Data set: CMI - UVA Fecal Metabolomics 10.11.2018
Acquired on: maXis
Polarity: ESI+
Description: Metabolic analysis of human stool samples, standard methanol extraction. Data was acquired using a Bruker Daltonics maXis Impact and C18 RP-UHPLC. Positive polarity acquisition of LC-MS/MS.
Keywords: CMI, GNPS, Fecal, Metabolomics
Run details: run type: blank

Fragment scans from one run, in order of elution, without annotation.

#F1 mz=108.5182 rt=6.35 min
96.0100 100
87.0041 65
97.0112 26
77.9984 19
98.0124 16
95.0115 14
106.0193 10
86.0070 7
89.9988 7
105.0027 7
92.9994 6
107.0153 6
89.0007 6
92.9495 5
99.9516 5
105.1137 5
95.0731 4

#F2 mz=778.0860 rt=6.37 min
693.9951 100
736.0471 26
338.9213 17
495.6755 17
276.7607 16
254.1033 15
175.9897 13
226.9698 13
341.0120 13
218.1075 12
117.0906 12
225.9334 12
401.9572 12
449.9620 12
581.9753 11
238.9689 10
243.9530 10
647.0230 10
603.3752 10
631.7528 10
683.3046 10
285.0380 10
182.9730 9
450.8365 9
693.9193 9
169.9987 9
175.0350 9
246.9289 9
265.0371 9
275.9983 9
285.1329 9
467.9736 9
555.6995 8
297.9358 8
318.0208 8
316.8124 8

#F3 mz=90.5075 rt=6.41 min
87.0037 100
88.0247 82
88.0048 51
77.9983 44
80.0007 33
84.9469 33
78.0545 12

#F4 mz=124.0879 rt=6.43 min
124.0868 100
97.0254 26
101.9520 12
114.9683 12
82.9394 11
113.9666 10
83.0610 8
116.9707 6
100.9441 4

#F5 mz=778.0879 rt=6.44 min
693.9902 100
736.0357 42
317.9444 30
245.1125 23
136.9251 19
693.8729 17
259.2060 16
493.7280 16
581.5528 16
474.8518 15
595.6609 15
371.9695 15
359.7622 14
224.8088 13
293.2111 13
317.1665 13
693.0662 13
211.0935 13
280.9896 13
611.9447 13
268.9062 13
297.9335 13
571.7138 13
277.2064 12
734.8433 12
146.8900 12
187.9460 12
531.3303 12
694.9949 12
733.5330 12
244.9220 11
348.0023 11
679.9336 11
245.0074 11
775.1257 11
266.9664 11

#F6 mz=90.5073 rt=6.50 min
88.0244 100
89.0018 93
87.0039 91
78.9997 85
88.0055 74

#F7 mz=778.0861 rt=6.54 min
693.9885 100
225.9250 27
736.0454 24
317.9358 21
737.0355 20
695.0041 19
231.9809 16
568.8884 16
196.7750 16
330.0946 14
398.7296 14
135.1213 13
306.0862 13
155.0966 12
421.2346 12
305.2349 12
228.9092 12
693.9197 12
696.0159 11
156.9863 10
184.9974 10
265.0192 10
620.0451 10
561.9653 10
649.1945 10
97.0162 9
236.8399 9
371.1453 9
439.2547 9
534.2819 9
149.0473 9
460.0553 9
541.9449 9
334.8118 9
603.5169 9
552.7473 9

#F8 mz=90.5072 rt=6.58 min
88.0232 100
88.0033 53
79.0175 28
87.0027 26

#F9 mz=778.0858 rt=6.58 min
693.9897 100
736.0360 33
243.9391 24
219.1247 21
167.0363 20
465.7389 19
79.0533 18
311.9553 18
215.9690 18
715.0982 17
80.9485 17
195.0060 17
590.4017 17
320.7981 16
328.9472 16
397.2216 16
285.9702 15
508.0193 15
132.9877 14
228.9332 14
246.9223 14
333.8377 14
371.1158 14
579.9954 14
231.8149 14
317.9954 14
561.9849 14
695.0069 14
427.9590 13
742.4958 13
688.4902 13
515.6749 13
588.6172 12
146.9774 12
256.9683 11
550.7224 11

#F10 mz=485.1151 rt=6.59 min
485.1178 100
108.0040 8
111.0065 7
322.9788 7
228.0257 6
248.8317 6
184.8961 5
99.9869 5
252.9585 5
302.0558 5
461.7252 5
483.2426 5
207.0282 5
295.8403 5
304.8014 5
315.0233 4
335.0272 4
123.0822 4
276.8497 4
223.8209 4
225.0428 4
391.1501 4
223.0508 4
303.1122 4
181.8469 4
194.8835 4
283.7882 4
448.0916 4
363.0835 3
370.7866 3
250.9916 3
410.7982 3
300.0663 3
155.0709 3
358.0649 3
354.1174 3

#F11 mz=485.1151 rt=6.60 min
485.1183 100
301.0531 6
373.8029 5
227.0461 4
427.2070 4
161.0783 4
361.0315 3
157.9018 3
99.0433 3
443.1857 3
237.8200 3
315.8768 3
97.0600 3
85.0524 3
276.1888 3
97.0793 3
302.9149 3
361.8319 3
364.6891 3
211.9757 2
246.0669 2
270.9601 2
206.8316 2
210.0878 2
234.1652 2
75.0440 2
149.0122 2
225.0551 2
311.2590 2
354.9336 2
165.8761 2
285.0052 2
288.9098 2
312.7676 2
357.0024 2
233.8238 2

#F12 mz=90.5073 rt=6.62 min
87.0044 100
88.0041 86
78.9987 84
88.0244 43

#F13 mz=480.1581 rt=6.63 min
225.0444 100
299.0620 47
223.0618 37
227.0321 36
281.0477 30
209.0127 27
191.0023 25
297.0793 18
355.0618 18
430.0974 16
359.0363 13
207.0328 12
300.0595 11
117.9869 11
186.9140 10
192.9591 10
205.0094 10
208.0343 10
301.0691 10
284.0280 10
249.9872 9
291.2860 9
449.1668 9
373.7560 9
327.9026 8
372.1156 8
286.8229 8
285.8649 8
413.0571 8
477.2712 8
178.9977 7
196.1455 7
249.0437 7
373.1026 7
431.0896 7
266.9982 7

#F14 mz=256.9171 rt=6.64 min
228.8930 100
174.8644 99
233.8989 91
88.0800 88
102.0935 85
150.9583 75
212.1481 72
215.8879 72
114.0118 71
167.1498 68
255.2469 66
149.1350 62
177.0979 62
210.8857 62
237.0469 62
251.9088 62
193.9558 60
236.8897 59
115.9618 56
153.9905 54
200.9813 54
170.9246 50
76.9300 47
116.1005 47
132.9479 47
148.9622 40
204.8661 38
96.0944 37
127.1120 37
232.8862 37
234.9031 37
251.8452 37
97.0970 35
119.0019 34
229.8983 34
194.8687 32

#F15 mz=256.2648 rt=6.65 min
256.2664 100
233.9004 12
115.9667 9
197.0832 9
221.0479 9
217.0660 8
117.9588 8
102.9731 8
137.0994 8
204.1969 8
85.0651 7
137.0871 7
144.1279 7
140.1135 7
210.8894 7
139.0143 7
233.1461 7
246.8997 7
102.0943 6
234.8977 6
98.1084 6
99.0327 6
220.1415 6
181.0854 6
197.1254 6
88.0749 6
175.9699 6
77.0057 5
80.9494 5
217.8910 5
148.9608 4
129.0473 4
97.9169 4
215.0169 4
252.9153 4
154.9328 3

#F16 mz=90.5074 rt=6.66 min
88.0236 100
88.0033 64
87.0038 57
89.0037 24

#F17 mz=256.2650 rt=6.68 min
256.2663 100
233.9011 29
115.9648 19
237.1861 10
181.0855 10
77.0085 9
93.0688 9
129.9960 9
210.9224 9
195.1323 8
88.0622 8
215.9679 8
171.9538 8
100.9928 7
231.8634 7
174.8989 7
210.8882 6
131.9720 5
240.2411 5
141.9704 5
220.8779 5
140.9470 4
253.9047 4
177.2190 4

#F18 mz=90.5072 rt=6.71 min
87.0039 100
88.0018 86
77.9991 28
88.0245 19
79.0004 17

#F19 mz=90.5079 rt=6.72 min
88.0045 100
79.0179 73
88.0273 47
89.0005 46
86.9919 42
85.0243 35
79.0005 34
78.9306 20
77.9979 19
86.9426 19

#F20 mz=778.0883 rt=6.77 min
693.9888 100
736.0497 39
317.9498 32
694.9922 30
604.5515 22
175.9915 19
192.9917 19
92.0292 19
406.1749 17
579.8625 17
86.0588 15
285.0090 15
377.0338 15
497.2271 15
692.6660 15
253.9394 15
330.9257 15
451.7109 14
629.8884 14
228.9261 14
267.9452 14
439.1874 14
467.9623 14
662.0377 14
175.1058 14
184.8847 14
307.9689 14
500.0713 14
652.6415 14
251.7837 13
244.9229 13
421.0531 13
228.9108 12
382.1084 12
403.0971 12
241.9522 11

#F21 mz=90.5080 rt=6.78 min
88.0058 100
89.0012 66
88.0205 37
81.9373 29
79.0165 24

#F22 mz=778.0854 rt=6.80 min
693.9892 100
561.9729 22
736.0342 22
80.9469 18
429.9521 15
695.0016 15
469.9502 14
127.0806 13
605.5547 13
238.9789 13
541.9546 13
603.5507 13
439.9900 12
227.9303 12
215.9680 12
561.8820 11
244.9254 11
299.8138 11
613.5581 11
604.5292 11
545.9369 9
127.9866 9
299.1286 9
450.9417 9
624.5323 9
158.9933 8
774.5422 8
260.9604 8
316.0709 8
617.4177 8
542.9872 8
480.6991 7
167.0511 7
271.0572 7
656.8314 7
544.9385 7

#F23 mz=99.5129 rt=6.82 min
97.0103 100
88.0050 49
98.0075 35
87.0063 24
96.0093 20
89.0023 18
93.0066 7
79.9983 7
96.1262 5
78.9999 4
82.9762 4
83.9970 3

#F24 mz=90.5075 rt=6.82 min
87.0043 100
88.0058 71
89.0014 45
88.0228 24

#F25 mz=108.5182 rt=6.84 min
87.0044 100
96.0105 84
97.0096 39
88.0064 28
98.0089 20
88.0206 18
105.0138 16
104.0358 12
77.9991 10
78.9998 10
95.0107 7
94.0112 6
89.9082 4
96.0800 3

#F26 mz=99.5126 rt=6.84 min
97.0097 100
88.0052 45
98.0069 21
96.0104 20
87.0047 13
76.9350 7
78.9963 5
89.0034 5
84.9974 4
86.9417 3
84.9472 3
97.9310 2

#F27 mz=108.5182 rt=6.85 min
87.0040 100
96.0115 88
98.0133 42
97.0092 37
105.0169 31
107.0161 23
89.0016 21
77.9987 17
99.0201 16
88.0035 8
106.0126 7
95.0123 6

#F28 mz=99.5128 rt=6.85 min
97.0101 100
98.0090 40
88.0049 30
87.0049 19
89.0019 17
78.9992 13
96.0102 6
78.9859 4
76.9336 4
93.0567 4
90.9477 3

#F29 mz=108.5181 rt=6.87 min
96.0108 100
87.0045 71
97.0112 46
98.0110 26
88.0062 25
105.0160 22
78.0011 17
89.0031 16
82.9967 15
86.0058 14
107.0138 12
106.0168 12
77.0018 10
95.0099 9
99.9447 8
100.0014 8
78.9966 3

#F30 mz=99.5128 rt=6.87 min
97.0103 100
88.0048 58
98.0074 23
89.0026 22
96.0110 21
78.9991 14
87.0049 14
83.9970 11
79.9976 9
93.0029 6
96.9840 6
84.9935 5
88.0260 4
83.9375 3

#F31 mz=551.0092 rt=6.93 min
115.9638 100
480.9906 57
95.0108 36
528.4975 35
155.9839 34
135.9703 31
481.9862 29
481.5032 26
471.9874 25
536.9948 24
117.9561 23
538.0261 23
440.2828 17
483.5019 16
538.5316 16
528.0004 15
238.8853 15
499.4639 14
243.8875 14
469.4802 14
294.8372 13
497.9622 13
441.4737 13
511.4926 13
106.9641 13
129.0139 13
537.9916 13
415.9785 12
414.8555 12
167.9391 12
450.4798 12
467.1977 12
470.9754 12
137.1344 11
162.1099 11
328.9612 11

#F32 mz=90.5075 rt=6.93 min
87.0037 100
88.0055 73
88.0239 68
79.0002 67

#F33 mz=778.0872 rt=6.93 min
693.9919 100
736.0505 52
243.9422 31
778.0760 21
429.9552 16
693.8960 15
541.9628 15
190.0477 14
365.9087 14
449.9516 14
337.9450 13
180.9794 12
299.0606 12
153.9892 12
225.0072 12
498.7168 12
357.9501 12
409.9152 12
225.9320 11
276.9741 11
437.6734 11
561.9453 11
209.8727 11
155.9850 11
283.9462 11
753.4540 10
696.0068 10
489.2517 10
602.1530 10
242.9341 9
115.0520 9
166.0256 9
369.2733 9
605.5271 9
164.0058 8
404.0585 8

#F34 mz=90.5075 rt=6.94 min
88.0063 100
79.9967 55
79.0001 45
79.0181 45

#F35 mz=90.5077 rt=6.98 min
87.0041 100
88.0019 63
89.0033 49
77.9990 24
88.0236 21
78.9969 7

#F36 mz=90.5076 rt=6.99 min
88.0237 100
88.0045 96
79.0001 22
84.9450 19
79.0180 16
87.0061 12
89.0024 8

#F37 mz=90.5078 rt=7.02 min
88.0047 100
87.0038 41
88.0246 41
89.0041 22
85.0249 20
88.9893 16
77.9997 14
78.9976 7

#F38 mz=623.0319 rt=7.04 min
623.0385 100
245.9386 51
331.9556 45
227.9301 43
351.9641 43
228.9095 31
241.9483 30
288.9364 30
225.9318 29
249.9333 28
393.9689 28
540.0008 28
285.9642 27
247.9338 25
527.9884 20
248.9207 20
475.9916 19
171.0138 19
182.9690 17
352.9429 17
371.9630 16
243.9406 16
558.0193 15
289.9380 15
269.9353 14
287.9455 14
233.9053 14
292.8917 14
342.9639 14
289.2591 13
603.3243 13
115.9666 13
246.9153 13
268.9238 13
223.1310 12
232.9195 12

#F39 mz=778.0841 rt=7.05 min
693.9895 100
736.0469 43
429.9520 22
102.0692 20
237.9577 18
436.9247 17
537.6722 17
154.0885 17
291.1552 16
466.6724 16
243.9365 15
610.5435 15
133.0835 15
225.9263 15
153.0028 14
166.0264 14
350.9623 14
445.1227 14
626.5448 14
315.9477 13
391.1911 13
228.9068 13
692.9034 13
335.7183 13
711.9517 13
80.9440 12
385.7545 12
388.9875 12
470.9326 12
760.9650 12
250.9553 11
454.8691 11
622.5598 11
384.9339 11
577.1286 11
648.5621 11

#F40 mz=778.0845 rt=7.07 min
693.9919 100
736.0298 44
182.9674 31
266.2637 24
401.9537 22
392.7780 21
449.9858 20
739.7001 20
213.9592 19
440.9774 19
140.9732 19
469.9679 19
143.0717 18
228.9188 18
80.9463 17
178.9947 17
126.0613 17
167.9390 17
322.9352 17
176.0658 16
205.9223 16
338.9339 16
413.5003 16
605.5652 16
243.9346 16
112.0957 15
175.0306 15
228.8464 15
417.2305 15
715.9783 14
731.3279 14
246.9215 14
257.0836 14
588.3017 14
326.0249 13
397.3041 13
